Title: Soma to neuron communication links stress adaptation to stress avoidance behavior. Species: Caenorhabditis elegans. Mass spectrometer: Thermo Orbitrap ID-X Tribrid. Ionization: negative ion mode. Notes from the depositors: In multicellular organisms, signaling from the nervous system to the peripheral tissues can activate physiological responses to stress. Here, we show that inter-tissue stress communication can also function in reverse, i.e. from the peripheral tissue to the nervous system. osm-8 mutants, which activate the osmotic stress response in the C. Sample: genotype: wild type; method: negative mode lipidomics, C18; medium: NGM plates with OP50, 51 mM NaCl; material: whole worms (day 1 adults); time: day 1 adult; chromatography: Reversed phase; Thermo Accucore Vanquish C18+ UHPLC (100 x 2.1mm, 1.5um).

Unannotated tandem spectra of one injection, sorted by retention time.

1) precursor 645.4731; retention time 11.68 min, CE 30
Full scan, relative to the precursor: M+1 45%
- 89.9078, 95
- 154.8948, 89
- 224.7967, 94
- 275.6964, 100

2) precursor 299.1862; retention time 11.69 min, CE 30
- 59.0140, 64
- 87.0090, 44
- 146.8498, 28
- 204.9461, 31
- 217.0034, 28
- 299.1892, 100

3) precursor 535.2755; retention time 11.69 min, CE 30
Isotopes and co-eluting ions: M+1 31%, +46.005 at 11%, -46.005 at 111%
- 59.0137, 100
- 73.9249, 66
- 403.8142, 66
- 466.2085, 65

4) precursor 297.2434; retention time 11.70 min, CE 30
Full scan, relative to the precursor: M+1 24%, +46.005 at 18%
- 59.0134, 4
- 297.2438, 100

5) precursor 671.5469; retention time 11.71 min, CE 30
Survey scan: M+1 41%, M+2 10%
- 100.4035, 90
- 182.7549, 100

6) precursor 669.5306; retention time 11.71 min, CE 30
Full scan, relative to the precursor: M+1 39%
- 82.9442, 95
- 83.0276, 93
- 113.1067, 94
- 551.7535, 100

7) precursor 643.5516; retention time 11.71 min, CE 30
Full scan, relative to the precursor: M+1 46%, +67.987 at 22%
- 75.4490, 72
- 76.6204, 72
- 80.8498, 85
- 136.4292, 100
- 334.9753, 93
- 435.9156, 81

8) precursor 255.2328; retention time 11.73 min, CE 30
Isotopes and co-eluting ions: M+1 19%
- 87.0086, 1
- 255.2325, 100

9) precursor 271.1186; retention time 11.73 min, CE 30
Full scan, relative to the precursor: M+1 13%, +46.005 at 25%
- 271.1193, 100
- 271.1562, 49
- 271.1924, 85
- 271.2254, 39

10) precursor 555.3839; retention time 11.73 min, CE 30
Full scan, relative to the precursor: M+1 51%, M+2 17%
- 64.3297, 7
- 78.3505, 6
- 86.8910, 7
- 102.8308, 6
- 118.2356, 7
- 129.5613, 6
- 555.3844, 100

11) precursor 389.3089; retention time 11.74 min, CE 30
- 57.0341, 6
- 59.0138, 100
- 87.0089, 10
- 121.9289, 9

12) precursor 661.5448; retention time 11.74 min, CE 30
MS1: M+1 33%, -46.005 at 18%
- 69.8234, 90
- 213.0982, 94
- 275.4042, 100
- 574.5789, 93

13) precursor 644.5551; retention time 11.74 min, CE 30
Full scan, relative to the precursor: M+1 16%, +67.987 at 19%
- 100.7896, 94
- 178.4664, 100
- 246.2641, 99
- 511.9977, 100

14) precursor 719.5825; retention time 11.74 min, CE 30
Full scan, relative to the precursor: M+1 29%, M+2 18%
- 98.4268, 5
- 100.7975, 5
- 101.4343, 4
- 113.3313, 4
- 121.0294, 100
- 139.8861, 4
- 143.3451, 4
- 180.2804, 4
- 256.3898, 4
- 616.9286, 4

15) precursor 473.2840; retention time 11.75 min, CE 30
- 59.0138, 38
- 116.0528, 9
- 143.0715, 10
- 473.2838, 100

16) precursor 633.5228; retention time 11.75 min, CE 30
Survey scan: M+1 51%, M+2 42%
- 281.2488, 100
- 470.1124, 90
- 566.3224, 89
- 575.4262, 93

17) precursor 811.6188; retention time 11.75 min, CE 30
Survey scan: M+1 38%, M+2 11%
- 168.0430, 3
- 241.2172, 39
- 288.2924, 100
- 289.2952, 5
- 466.2942, 5
- 737.5828, 25
- 738.5859, 3

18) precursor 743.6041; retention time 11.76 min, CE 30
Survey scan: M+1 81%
- 87.0087, 18
- 129.0091, 12
- 145.0511, 30
- 168.0427, 16
- 255.2330, 33
- 256.2355, 23
- 267.2340, 53
- 268.2380, 26
- 279.2330, 100
- 280.2360, 69
- 323.1900, 12
- 395.3493, 12
- 458.1795, 12

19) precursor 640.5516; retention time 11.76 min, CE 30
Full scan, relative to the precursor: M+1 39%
- 97.5384, 89
- 122.6366, 85
- 173.0253, 100
- 242.2789, 73
- 274.4088, 88

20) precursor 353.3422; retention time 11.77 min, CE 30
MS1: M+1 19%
- 78.5055, 8
- 107.7040, 8
- 172.3845, 8
- 329.8471, 8
- 353.3449, 100

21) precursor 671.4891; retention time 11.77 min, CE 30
- 70.6682, 91
- 141.3176, 96
- 327.6641, 100
- 549.3243, 96

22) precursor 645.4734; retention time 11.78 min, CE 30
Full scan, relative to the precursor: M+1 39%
- 68.9233, 73
- 93.9104, 84
- 106.0476, 80
- 118.0231, 80
- 121.9615, 81
- 125.1313, 78
- 184.0168, 77
- 187.2039, 79
- 190.0768, 73
- 196.9784, 79
- 283.2732, 72
- 284.7813, 81
- 301.8707, 80
- 382.7003, 100
- 451.4347, 81
- 490.9713, 75
- 504.5243, 87
- 616.7514, 79

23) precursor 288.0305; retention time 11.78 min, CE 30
- 59.0138, 100
- 184.0790, 2
- 185.9627, 6
- 203.9724, 14
- 205.0909, 2
- 227.9731, 18
- 228.9807, 4

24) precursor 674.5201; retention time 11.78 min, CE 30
- 73.5925, 74
- 131.1377, 85
- 151.7432, 75
- 157.2330, 96
- 171.6948, 92
- 177.5078, 89
- 189.5999, 90
- 674.5296, 100

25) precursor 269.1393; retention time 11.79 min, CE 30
- 72.9932, 100
- 269.1392, 78

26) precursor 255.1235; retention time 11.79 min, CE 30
- 105.9883, 88
- 255.1233, 100

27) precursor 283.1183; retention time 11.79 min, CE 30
- 83.0503, 100

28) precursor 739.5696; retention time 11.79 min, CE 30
- 132.9096, 21
- 141.0174, 23
- 241.2165, 46
- 242.2199, 37
- 256.2119, 21
- 275.2038, 25
- 288.2901, 93
- 289.2947, 100
- 290.2233, 21
- 290.2999, 52
- 301.2165, 34
- 592.3367, 21
- 717.0633, 24

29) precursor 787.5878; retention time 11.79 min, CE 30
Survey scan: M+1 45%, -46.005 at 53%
- 224.2488, 53
- 269.2491, 62
- 281.2490, 100
- 288.2941, 53
- 445.1279, 42
- 701.5427, 99

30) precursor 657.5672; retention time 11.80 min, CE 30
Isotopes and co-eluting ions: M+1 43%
- 69.1663, 95
- 95.6728, 78
- 524.8374, 100

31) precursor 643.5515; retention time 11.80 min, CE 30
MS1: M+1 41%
- 128.0054, 77
- 131.8590, 85
- 368.0344, 100
- 387.4688, 81

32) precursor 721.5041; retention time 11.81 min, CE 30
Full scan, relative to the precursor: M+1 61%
- 83.8943, 91
- 106.1384, 100
- 121.3941, 81
- 210.6779, 83

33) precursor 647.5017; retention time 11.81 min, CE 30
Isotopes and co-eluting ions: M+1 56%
- 87.0086, 89
- 98.0575, 88
- 252.0289, 94
- 291.2761, 92
- 403.8344, 85
- 504.8546, 100
- 531.9361, 96
- 542.5255, 85
- 545.3016, 86

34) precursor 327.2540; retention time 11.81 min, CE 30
- 59.0139, 45
- 149.0825, 29
- 316.0957, 26
- 327.2563, 100

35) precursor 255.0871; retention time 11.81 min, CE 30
- 87.0087, 100

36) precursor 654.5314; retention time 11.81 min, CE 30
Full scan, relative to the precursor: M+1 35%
- 121.8888, 100
- 141.1217, 99
- 187.1083, 84
- 422.3667, 79
- 575.0248, 80

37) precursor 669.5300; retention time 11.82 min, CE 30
- 71.7754, 89
- 87.8052, 92
- 216.0688, 100

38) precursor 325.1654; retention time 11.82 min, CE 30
- 111.0028, 95
- 268.9712, 90
- 281.2142, 100

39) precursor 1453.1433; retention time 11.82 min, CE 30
- 351.8384, 82
- 407.4218, 100

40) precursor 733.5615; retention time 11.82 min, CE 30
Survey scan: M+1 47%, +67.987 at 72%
- 85.4495, 10
- 98.6836, 10
- 121.0295, 100
- 468.8830, 9

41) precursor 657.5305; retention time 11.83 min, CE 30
- 74.2472, 82
- 114.4815, 100
- 129.3071, 82
- 461.1167, 87

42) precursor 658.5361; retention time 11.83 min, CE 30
- 75.2493, 96
- 138.2448, 97
- 177.6046, 100
- 321.4307, 97

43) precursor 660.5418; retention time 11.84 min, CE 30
- 82.8270, 100
- 283.2625, 88
- 640.8364, 95

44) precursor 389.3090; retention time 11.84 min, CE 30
- 59.0138, 100
- 61.3295, 7
- 71.6078, 7
- 94.0306, 7
- 101.2192, 8
- 101.4270, 7
- 175.8220, 8

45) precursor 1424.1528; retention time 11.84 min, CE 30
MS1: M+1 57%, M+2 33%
- 288.2931, 100
- 633.4936, 39
- 737.5859, 59
- 878.1478, 46

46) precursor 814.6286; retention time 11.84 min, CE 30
- 86.8964, 7
- 241.2178, 21
- 242.2198, 38
- 243.2220, 10
- 288.2927, 84
- 289.2955, 100
- 290.2992, 54
- 291.3028, 18
- 739.5905, 10
- 740.5955, 34

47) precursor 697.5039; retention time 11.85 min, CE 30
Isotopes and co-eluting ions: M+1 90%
- 95.1534, 80
- 248.7812, 81
- 496.3362, 100
- 548.2589, 78

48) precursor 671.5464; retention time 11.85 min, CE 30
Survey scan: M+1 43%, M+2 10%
- 70.7183, 98
- 134.5150, 95
- 453.4174, 100
- 636.2845, 83

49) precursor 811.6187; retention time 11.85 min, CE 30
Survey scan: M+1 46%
- 168.0432, 3
- 241.2172, 32
- 288.2925, 100
- 289.2959, 5
- 466.2938, 6
- 737.5832, 22
- 738.5860, 2

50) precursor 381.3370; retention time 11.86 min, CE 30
- 91.4681, 20
- 100.7486, 16
- 381.3402, 100

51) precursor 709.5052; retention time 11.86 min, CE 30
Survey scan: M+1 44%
- 106.9009, 87
- 122.9453, 87
- 131.1642, 87
- 155.8062, 90
- 254.2306, 91
- 262.7669, 97
- 276.2086, 97
- 300.8767, 90
- 310.1269, 95
- 345.2525, 88
- 361.7994, 92
- 395.3069, 89
- 491.6928, 90
- 519.2212, 87
- 594.4515, 96
- 604.4651, 94
- 616.7135, 100
- 652.2279, 87

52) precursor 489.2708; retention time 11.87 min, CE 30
- 59.0141, 100
- 61.9463, 63
- 119.1241, 67
- 239.7464, 71
- 314.9461, 63
- 394.3994, 69

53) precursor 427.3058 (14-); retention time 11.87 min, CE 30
- 510.2841, 98
- 703.1302, 88
- 1059.3903, 88
- 3481.0293, 100

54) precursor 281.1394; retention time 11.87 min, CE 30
- 95.4758, 100

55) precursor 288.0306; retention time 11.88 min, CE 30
- 59.0138, 100
- 78.1111, 2
- 149.8493, 2
- 185.9636, 4
- 203.9725, 11
- 211.8287, 2
- 227.9734, 16
- 228.9804, 5

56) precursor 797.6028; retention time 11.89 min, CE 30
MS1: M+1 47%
- 235.2359, 11
- 241.2176, 32
- 288.2919, 100
- 737.5788, 16

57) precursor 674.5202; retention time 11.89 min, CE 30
- 87.3412, 100
- 149.0660, 91
- 161.4167, 77
- 183.9445, 72

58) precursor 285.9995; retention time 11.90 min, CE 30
- 50.0931, 39
- 53.2200, 33
- 59.0139, 100
- 60.1557, 39
- 60.7904, 34
- 66.4637, 39
- 80.4205, 39
- 80.7373, 43
- 152.4687, 40

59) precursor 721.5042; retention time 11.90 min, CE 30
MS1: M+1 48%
- 89.4044, 85
- 94.4249, 74
- 132.5944, 85
- 166.2315, 81
- 277.2154, 100
- 394.1138, 79
- 446.5186, 79

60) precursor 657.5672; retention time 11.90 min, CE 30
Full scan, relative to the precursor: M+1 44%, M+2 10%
- 71.1811, 87
- 117.4124, 100
- 130.8142, 95
- 140.0529, 97
- 144.5211, 85
- 158.7557, 83
- 344.6759, 83

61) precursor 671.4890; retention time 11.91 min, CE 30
- 158.2676, 100
- 653.0232, 88

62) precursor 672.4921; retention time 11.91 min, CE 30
- 83.2462, 80
- 89.1461, 71
- 448.7518, 91
- 507.5208, 100

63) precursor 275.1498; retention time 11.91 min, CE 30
- 54.0653, 34
- 59.0139, 70
- 87.0084, 38
- 99.0446, 41
- 134.0980, 33
- 143.0726, 45
- 213.8966, 35
- 275.1519, 100

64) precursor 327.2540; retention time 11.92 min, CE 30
- 50.9665, 19
- 59.0138, 43
- 67.8840, 18
- 87.9539, 17
- 199.0565, 16
- 270.0904, 14
- 283.8575, 16
- 309.2451, 19
- 327.2563, 100

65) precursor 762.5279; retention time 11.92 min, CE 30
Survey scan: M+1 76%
- 241.2173, 45
- 255.2325, 40
- 269.2487, 100
- 270.2528, 21
- 281.2486, 11
- 282.2519, 8
- 283.2638, 26
- 510.2824, 5
- 730.5151, 6
- 762.5299, 38

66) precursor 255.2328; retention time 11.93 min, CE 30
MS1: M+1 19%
- 87.0086, 1
- 255.2324, 100

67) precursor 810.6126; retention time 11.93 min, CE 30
- 168.0425, 4
- 224.0694, 2
- 241.2173, 43
- 287.2861, 34
- 288.2925, 100
- 448.2835, 2
- 466.2935, 6
- 736.5762, 6
- 737.5826, 22

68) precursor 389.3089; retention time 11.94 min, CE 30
- 59.0138, 100
- 61.3155, 6
- 68.4766, 6
- 69.5168, 6
- 99.6269, 6
- 118.6705, 5
- 176.5032, 7
- 206.9860, 6

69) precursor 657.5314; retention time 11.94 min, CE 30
- 70.6110, 91
- 102.2713, 97
- 179.1717, 91
- 211.6330, 80
- 271.5771, 79
- 414.7959, 100

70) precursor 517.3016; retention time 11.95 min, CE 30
- 59.0141, 100
- 65.0647, 32
- 97.0659, 40
- 99.0455, 36
- 124.8816, 34
- 345.3909, 33
- 404.7938, 37
- 473.1394, 34

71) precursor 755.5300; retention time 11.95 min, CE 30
- 146.0645, 14
- 267.2335, 57
- 279.2337, 42
- 280.2373, 35
- 281.2474, 100
- 282.2534, 18
- 303.2333, 21
- 304.2371, 54
- 305.2403, 36
- 307.2657, 17
- 316.8774, 16
- 407.2972, 16
- 755.5410, 24

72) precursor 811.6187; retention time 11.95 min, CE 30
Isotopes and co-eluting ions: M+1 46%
- 168.0431, 3
- 241.2173, 33
- 287.2862, 3
- 288.2925, 100
- 289.2959, 5
- 466.2941, 5
- 737.5832, 25
- 738.5869, 3

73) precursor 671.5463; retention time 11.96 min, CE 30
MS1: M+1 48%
- 77.5392, 73
- 107.0196, 100
- 110.7828, 84
- 119.3829, 80
- 127.2285, 75
- 198.7397, 79
- 373.9318, 93
- 454.0093, 80

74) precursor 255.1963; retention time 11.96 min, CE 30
- 76.9792, 4
- 255.1970, 100
